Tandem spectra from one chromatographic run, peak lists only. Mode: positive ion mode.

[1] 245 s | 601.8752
mz_array: [80.0584,87.0472,89.0634,102.0708,124.0845,131.0754,133.0901,144.0814,146.0992,155.1038,161.1351,166.0991,168.1197,177.1186,178.1221,188.1080,213.1282,221.1438,261.1155,283.1815,287.1337,289.1505,299.1479,335.1967,337.1128,340.2341,344.1620,365.1458,582.2299,599.2950,599.3427,600.2951]
intensity_array: [6,7,52,16,9,6,100,18,7,9,6,9,5,37,7,6,7,13,6,5,6,18,7,5,11,6,5,9,7,6,12,8]

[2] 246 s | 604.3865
mz_array: [73.0310,80.0581,87.0475,89.0632,102.0715,111.0769,120.0836,121.0671,123.0452,124.0845,133.0896,134.0916,135.0884,144.0812,146.0986,155.1025,164.1107,175.1050,177.1177,199.1350,261.1163,279.2155,289.1529,290.1525,291.1631,293.1466,337.1160,338.1200,365.1428,391.1992,414.6746,584.2353,601.3418,601.8537,602.2817,602.3232]
intensity_array: [5,16,14,53,28,11,5,5,5,22,100,6,5,8,11,14,7,7,35,6,8,5,17,7,7,5,22,9,10,6,5,8,17,7,8,7]

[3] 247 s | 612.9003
mz_array: [73.0698,80.0578,86.1011,89.0631,102.0714,107.0541,117.0933,120.0847,121.0874,124.0838,133.0898,134.0954,144.0804,146.0992,155.1036,166.0924,177.1172,189.1353,199.1334,201.1306,213.1298,221.1443,223.1149,229.1224,283.1797,299.1536,300.1560,307.1788,335.2048,337.1153,353.2166,520.2708,588.2626,589.2745,610.3541,611.3454]
intensity_array: [9,7,13,65,17,17,7,15,7,23,100,13,16,7,18,30,66,7,14,18,21,18,24,8,16,69,11,9,7,46,7,7,25,8,8,28]

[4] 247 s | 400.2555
mz_array: [69.0738,86.0996,87.1028,96.0836,97.0663,109.1061,111.0854,119.0883,121.0691,125.1008,131.0471,135.0859,142.0902,143.0479,143.0963,144.1076,149.0677,149.0976,157.1039,167.0774,171.1188,179.0054,183.1898,184.1222,187.1134,199.1133,215.0289,217.0885,224.1018,227.1118,227.1823,228.1856,245.1485,255.1781,256.1805,304.2076]
intensity_array: [3,62,3,7,6,4,7,4,7,4,8,4,100,3,4,5,4,3,4,3,7,4,17,3,4,17,5,3,4,3,54,7,4,36,5,3]

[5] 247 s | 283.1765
mz_array: [85.0689,105.0369,107.0531,107.0890,108.0564,109.1056,121.0677,125.0648,133.0700,136.1147,165.0765,170.0962,193.0746,197.0653,199.0808,211.0826,215.0288,225.0964,263.2213,264.2054,281.2282]
intensity_array: [5,6,100,5,12,6,11,6,7,8,8,5,6,18,9,34,7,9,6,8,18]

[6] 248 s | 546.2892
mz_array: [107.0891,121.0687,145.1048,158.0863,159.1208,161.1354,171.1221,175.1183,199.1539,201.1705,209.1380,211.1534,213.1296,213.1698,225.0743,225.1697,227.1490,227.1869,229.1659,233.0841,241.2015,250.1499,293.2392,295.2477,319.2491,320.2543,337.1150,337.2629,338.1171,338.2666,412.2974,413.2989,435.2330,543.3669,544.3029,544.3692]
intensity_array: [6,13,5,28,6,6,6,8,14,5,17,8,9,14,8,6,22,14,6,10,10,5,5,7,31,6,70,76,14,23,100,33,5,45,5,15]

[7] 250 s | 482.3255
mz_array: [95.0901,121.0695,131.0885,143.0911,145.1047,147.1214,149.1028,158.0872,159.1232,173.1375,197.1400,199.1530,209.1394,211.0597,211.1516,223.1534,225.1705,227.1492,229.1647,235.1535,241.1613,251.1906,253.1673,317.2370,323.2499,335.2478,336.2521,353.2586,354.2619,410.2820,411.2831,428.2885,429.2962,446.3014,479.2710,480.2458]
intensity_array: [9,18,13,15,10,10,11,28,16,13,10,18,18,9,24,18,21,29,27,11,10,11,21,30,9,100,17,46,16,45,14,37,12,13,17,10]

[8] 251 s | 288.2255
mz_array: [81.0732,85.0317,86.0371,87.0377,93.0734,105.0359,109.1040,121.0696,127.1132,129.0755,134.1011,144.1061,145.1086,147.1150,229.1500,288.2258]
intensity_array: [3,100,3,3,3,3,2,3,3,2,3,14,2,3,9,21]

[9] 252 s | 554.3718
mz_array: [84.0841,128.0742,130.0903,137.1104,141.1426,154.1636,156.1802,157.1039,165.1082,167.1229,193.1757,198.1535,200.1713,213.1265,224.2171,252.2149,253.2195,268.2099,278.1977,296.2057,297.2093,298.2109,324.2007,325.2047,326.2029,337.1095,409.2914,410.2953,437.2885,551.3290,552.3239,552.4032,554.3711]
intensity_array: [5,3,15,3,4,6,3,3,5,17,9,3,8,3,3,9,2,11,3,100,17,2,39,7,2,2,8,2,6,6,4,2,25]

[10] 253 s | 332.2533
mz_array: [85.0319,105.0371,106.0399,144.1057,149.0644,150.0675,332.2505]
intensity_array: [13,25,2,2,100,8,7]

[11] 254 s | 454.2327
mz_array: [116.0740,149.0754,150.0789,169.0841,170.0876,197.0800,198.0823,225.0754,226.0783,227.0743,229.1614,451.2807]
intensity_array: [9,20,2,30,3,21,2,100,12,3,4,4]

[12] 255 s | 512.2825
mz_array: [119.0893,121.0679,126.0255,145.1055,147.0836,147.1227,157.1063,159.1215,161.1378,173.1385,175.1187,185.1376,197.1387,199.1538,208.0715,209.1376,210.1417,211.1546,213.1687,223.1542,225.1703,227.1484,241.1665,275.1848,315.2193,319.2515,333.2321,334.2345,337.2629,351.2424,355.2739,458.2498,462.2796,463.2839,476.2606,480.2912]
intensity_array: [6,8,100,6,6,9,5,19,15,8,5,6,5,18,17,42,6,11,8,9,6,11,9,5,14,14,64,18,38,26,38,9,41,6,16,31]

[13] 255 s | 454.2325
mz_array: [86.0998,116.0744,119.0888,121.0691,123.0475,133.1024,145.0999,149.0760,149.0996,150.0762,163.0783,163.1193,169.0849,170.0855,177.0713,197.0799,198.0856,221.1177,225.0757,226.0788,227.0714,229.1618,248.1708,251.1323,273.1376,292.1912,335.1492,335.1916,433.2711,435.3008,451.2801,452.2823]
intensity_array: [3,11,2,7,2,3,2,17,3,4,2,2,25,5,3,22,4,2,100,16,4,6,3,2,2,3,2,4,3,4,25,12]

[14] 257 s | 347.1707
mz_array: [96.0477,105.0358,107.0893,115.0413,119.0875,121.0675,123.0836,127.1153,133.1029,136.0801,137.1013,138.0576,146.1043,148.0811,149.1028,151.1156,155.1119,159.1241,160.0822,162.0962,164.0847,165.1330,170.0845,172.1143,173.0816,174.0949,188.1128,189.1095,191.0859,211.1731,216.1069,231.1191,243.1160,269.1357,289.1049,305.1786]
intensity_array: [62,63,35,39,48,58,57,32,28,53,37,39,61,100,43,48,47,28,50,50,39,48,43,31,60,61,43,52,84,29,68,85,48,52,30,61]

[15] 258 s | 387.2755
mz_array: [93.0749,105.0352,105.0729,107.0511,121.0689,122.0702,123.0816,128.1099,129.1124,187.1146,212.1723,240.1698,249.2031,250.2087,267.2140,268.2185,269.2187,369.2590,385.2490,387.2750]
intensity_array: [1,2,2,1,23,2,2,14,3,2,3,1,9,2,56,11,1,2,1,100]

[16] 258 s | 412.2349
mz_array: [95.0886,109.0659,118.0898,120.0849,121.0696,121.0874,122.0700,125.1014,131.0874,135.0817,135.1201,147.1221,149.0643,149.1009,151.1176,155.1109,159.1222,165.0967,175.1191,187.1178,209.1272,265.1642,267.1558,268.1629,295.1738,367.1801,409.2278,409.2650,410.2704]
intensity_array: [3,3,4,100,8,11,3,3,4,4,4,3,3,4,4,3,3,4,3,4,3,12,10,3,3,3,3,3,3]

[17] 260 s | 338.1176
mz_array: [95.0527,105.0369,121.0696,125.0617,130.0678,133.1070,143.0919,176.0741,182.1284,239.1871,274.2195,335.1913,336.1953,336.2633,338.1193]
intensity_array: [7,7,8,7,9,5,6,7,7,5,6,46,100,26,22]

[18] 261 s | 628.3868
mz_array: [84.0479,126.0586,127.0623,138.0590,139.0632,144.0695,168.0700,169.0742,186.0813,204.0925,205.0960,371.2702]
intensity_array: [3,50,3,42,3,12,24,2,28,100,8,2]

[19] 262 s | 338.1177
mz_array: [93.0750,109.0694,121.0671,130.0717,151.0776,167.0756,274.2232,320.2337,335.1935,336.1954,336.2657,338.1208]
intensity_array: [17,30,37,32,19,47,21,23,78,100,60,84]

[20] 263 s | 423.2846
mz_array: [95.0883,105.0712,107.0889,121.0678,135.0830,137.0996,145.1070,147.0845,147.1203,151.1174,157.1070,161.1008,163.1160,173.0995,175.1159,180.9953,185.1370,189.1320,197.1359,209.1370,223.1545,227.1486,235.1569,241.1662,250.1758,259.1772,323.2466,333.2298,351.2415,352.2431,369.2539,370.2541,420.2532,421.2330,421.2624,423.2810]
intensity_array: [20,18,15,21,19,23,27,16,17,16,23,17,15,16,24,22,24,15,22,26,22,29,15,25,25,22,16,45,100,28,79,28,15,19,23,20]

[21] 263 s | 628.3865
mz_array: [84.0487,89.0637,126.0586,133.0897,138.0593,139.0634,144.0699,168.0703,186.0815,187.0831,204.0921,205.0955,251.1868,299.1516,345.1507,371.2677,420.2139,438.2198,466.2180,484.2247,625.0511]
intensity_array: [3,2,51,4,35,5,12,23,24,4,100,10,2,2,2,3,2,2,3,2,2]

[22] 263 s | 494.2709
mz_array: [95.0893,107.0881,121.0692,126.0255,145.1053,155.0892,157.1057,159.1213,161.1359,171.1194,173.1003,173.1368,177.1327,183.1219,185.1393,189.1314,197.1382,199.1529,208.0681,209.1382,213.1711,215.1478,227.1460,262.1226,315.2190,319.2494,333.2333,337.2607,351.2425,355.2714,462.2795,463.2823,476.2647,477.2575,491.2717,492.2852]
intensity_array: [8,7,11,100,10,9,12,16,7,9,8,12,9,9,10,7,10,12,27,61,21,9,18,10,9,12,27,42,25,15,35,7,16,8,13,7]

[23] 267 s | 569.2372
mz_array: [120.0855,154.9355,161.1387,172.9476,190.9585,195.9618,208.9664,213.1283,213.9751,248.1306,261.1154,333.1802,335.1941,337.1164,351.2372,369.2543,370.2545,389.2081,411.2273,429.2349,469.1675,487.1777,505.1902,506.3394,516.3282,524.3517,525.3516,527.2133,528.2167,534.3434,545.2222,546.2271,552.3502,566.3732,567.3372,567.4020]
intensity_array: [36,23,16,23,42,33,16,18,54,22,19,28,21,25,28,54,16,18,30,22,21,20,65,21,22,100,49,76,17,17,39,22,27,19,41,25]

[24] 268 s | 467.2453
mz_array: [86.0991,109.1039,116.0734,121.0684,126.0246,135.0954,145.1051,147.1215,159.1205,161.1382,163.0909,164.0963,180.1057,183.0996,184.1053,185.1381,191.0855,194.1239,211.0953,212.1003,212.1347,214.1463,229.1634,239.0911,240.0950,241.0889,297.2262,299.1486,307.2052,309.1569,325.2242,355.2739,464.3129,465.2542,465.3025]
intensity_array: [4,2,5,8,2,2,2,2,2,3,19,2,4,27,4,2,3,3,27,4,6,3,3,100,16,5,3,3,2,3,3,7,2,4,3]

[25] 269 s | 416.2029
mz_array: [89.0634,99.0477,105.0372,121.0681,133.1052,145.0551,149.0636,150.0670,193.0914,233.1063,413.2611,414.2545]
intensity_array: [3,8,12,2,2,5,100,13,5,6,2,2]

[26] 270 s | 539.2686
mz_array: [116.0743,121.0675,212.0795,213.0825,255.1229,256.1247,257.1223,283.1187,284.1228,285.1161,311.1144,312.1177,313.1114,337.1178,396.2057,536.3454,537.3519]
intensity_array: [15,2,79,8,100,17,4,97,19,4,43,9,3,3,3,3,5]

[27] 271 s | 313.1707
mz_array: [105.0367,149.0639,150.0682,155.1474,161.0754,204.1069,212.2066,213.2103,243.1198,313.1705]
intensity_array: [32,100,6,5,4,3,32,3,14,9]

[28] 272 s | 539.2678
mz_array: [116.0739,121.0698,148.0085,212.0788,213.0820,214.0766,255.1230,256.1253,257.1183,283.1186,284.1210,285.1123,311.1146,312.1165,313.1129,396.2076,502.2740,536.3702,537.3163,537.3506]
intensity_array: [13,5,3,69,8,4,100,21,5,87,15,5,38,7,2,3,3,3,6,6]

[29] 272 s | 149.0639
mz_array: [77.0408,95.0523,96.0581,105.0387,106.0401,149.0628]
intensity_array: [17,37,4,100,8,11]

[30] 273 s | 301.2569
mz_array: [81.0736,84.0843,85.0864,93.0741,95.0892,105.0373,105.0744,121.0685,129.1067,130.0901,131.0912,143.0899,147.1170,155.1488,159.1229,163.0813,180.1447,211.1286,225.1083,238.2265,253.1087,255.1218,257.1432,299.1488,301.2569]
intensity_array: [3,100,4,2,5,3,3,6,6,46,2,3,16,2,3,2,2,2,6,5,3,7,4,4,5]

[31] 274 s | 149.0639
mz_array: [77.0428,95.0527,96.0547,105.0380,106.0405,149.0638]
intensity_array: [35,35,5,100,6,20]

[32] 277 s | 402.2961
mz_array: [79.0582,81.0725,83.0890,85.0314,93.0733,95.0891,97.1039,107.0883,121.0701,121.1048,123.0855,133.1041,135.0849,135.1201,137.1365,138.1399,144.1065,145.0517,145.1069,147.0842,149.0994,155.1474,156.1497,163.1528,164.1553,173.1015,181.1642,182.1663,199.1741,223.1743,227.1359,241.1835,281.2317,325.2092,343.2198,402.2956]
intensity_array: [2,12,3,8,7,25,3,9,6,13,2,3,2,4,23,2,10,2,3,4,2,35,4,31,2,3,17,3,17,3,3,5,2,7,2,100]

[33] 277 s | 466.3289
mz_array: [121.0688,122.0714,133.1061,147.1208,161.1360,163.0896,180.1062,181.1104,197.1371,209.1700,225.1047,251.1306,261.1150,285.1311,297.1302,304.1258,319.1357,337.2621,343.1385,352.2235,355.2720,369.2522,378.1561,387.2609,389.1612,390.1583,391.1645,392.1695,393.1772,394.1840,406.1859,407.1893,412.2966,451.1857,463.2425,466.3320]
intensity_array: [100,14,9,8,8,9,60,9,8,12,9,8,8,22,17,18,12,16,9,30,9,8,9,11,12,8,12,10,12,8,45,20,9,21,8,24]

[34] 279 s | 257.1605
mz_array: [67.0561,79.0577,81.0734,85.0318,86.0352,91.0576,93.0726,95.0525,95.0892,102.0959,103.0418,103.0566,105.0371,105.0735,106.0405,106.0758,107.0523,107.0885,119.0527,119.0888,121.0680,123.0840,129.0831,133.0694,133.1046,144.1059,145.1085,147.0831,147.1190,162.1169,163.0802,163.1204,165.0953,197.0848,231.1395,257.1592]
intensity_array: [5,13,10,85,6,23,13,6,8,5,8,5,42,39,4,5,16,8,4,23,7,4,6,10,12,47,4,4,4,100,9,8,11,5,7,4]

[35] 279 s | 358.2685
mz_array: [67.0581,79.0568,81.0723,83.0902,85.0316,85.0679,93.0731,95.0889,96.0933,105.0375,105.0728,106.0414,107.0879,109.1047,119.0888,121.0695,123.0857,135.1208,137.1365,138.1403,143.0901,144.1056,145.0525,145.1083,153.0953,155.1469,156.1502,158.0156,161.1373,162.1202,163.0802,164.0820,179.1480,299.1906,356.2280,358.2678]
intensity_array: [5,3,25,3,29,3,5,76,8,29,5,3,4,2,4,6,3,3,94,9,2,21,8,6,3,57,7,3,4,2,40,4,3,7,3,100]

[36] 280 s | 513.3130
mz_array: [85.0320,95.0890,105.0740,107.0872,109.0658,119.0902,121.0690,130.0911,131.0906,133.1052,144.1061,145.1060,147.1211,157.1059,159.1221,161.1369,183.0696,189.1695,197.1360,199.1528,203.1839,231.1806,242.1460,243.1528,253.2033,255.2171,261.1130,274.1120,333.2154,334.2205,351.1728,378.2811,387.2175,395.3035,511.3077,513.3125]
intensity_array: [18,7,7,6,5,11,5,11,6,10,21,7,9,8,5,5,6,8,5,5,7,6,5,5,12,7,5,5,15,7,9,6,4,11,6,100]

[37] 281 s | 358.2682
mz_array: [67.0577,81.0735,85.0319,95.0525,95.0892,96.0879,105.0370,105.0724,106.0395,109.1034,111.0479,119.0891,121.0325,127.0749,134.1099,137.1361,144.1052,145.0550,151.1237,155.1477,161.1365,163.0798,164.0820,195.1436,223.0924,227.1190,229.0999,235.0990,269.1125,281.1807,283.1135,299.1467,299.1941,338.2795,356.2495,358.2684]
intensity_array: [6,31,64,6,67,6,73,10,6,6,35,7,5,6,7,71,28,13,6,39,7,89,9,15,5,6,5,10,6,6,7,9,5,7,15,100]

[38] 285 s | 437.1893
mz_array: [93.0691,97.0681,103.0589,105.0740,107.0913,117.0730,119.0880,121.0689,121.1032,129.0756,131.0901,133.1065,135.1213,137.0673,138.0579,147.0841,148.1175,159.1214,194.1217,195.1418,227.1851,235.1028,235.1367,291.1990,315.2161,317.1436,347.2393,377.1651,378.1691,417.2695,418.2744,434.2330,434.2789,435.1751,435.2822,437.1894]
intensity_array: [3,3,3,5,5,8,3,9,3,4,4,7,3,4,3,3,4,5,9,3,3,4,4,3,6,6,3,23,5,6,6,3,6,22,100,25]

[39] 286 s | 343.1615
mz_array: [81.0730,93.0742,95.0518,95.0920,105.0365,105.0737,106.0405,121.0664,121.1066,125.0999,131.0889,137.0367,141.0969,145.1051,149.0637,161.0994,163.0794,164.0821,165.1317,167.1136,179.0860,189.1336,197.0159,274.1911,298.1675]
intensity_array: [5,5,4,4,100,5,5,11,4,3,3,3,3,4,6,4,94,4,3,4,4,4,3,4,3]

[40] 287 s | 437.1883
mz_array: [117.0739,121.0675,131.0894,133.1039,157.1059,175.1163,176.1201,235.1387,236.1412,317.1440,377.1673,378.1686,435.1737,435.2512,435.2813,437.1858]
intensity_array: [2,2,2,3,2,14,2,26,5,8,18,4,100,7,9,11]

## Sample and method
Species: Homo sapiens
Acquired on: maXis
Preparation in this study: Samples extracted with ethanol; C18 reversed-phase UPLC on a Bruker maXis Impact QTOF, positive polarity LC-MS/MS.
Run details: method: C18 RP-UPLC maXis Impact positive mode; material: feces; clinical group: healthy late preterm infant
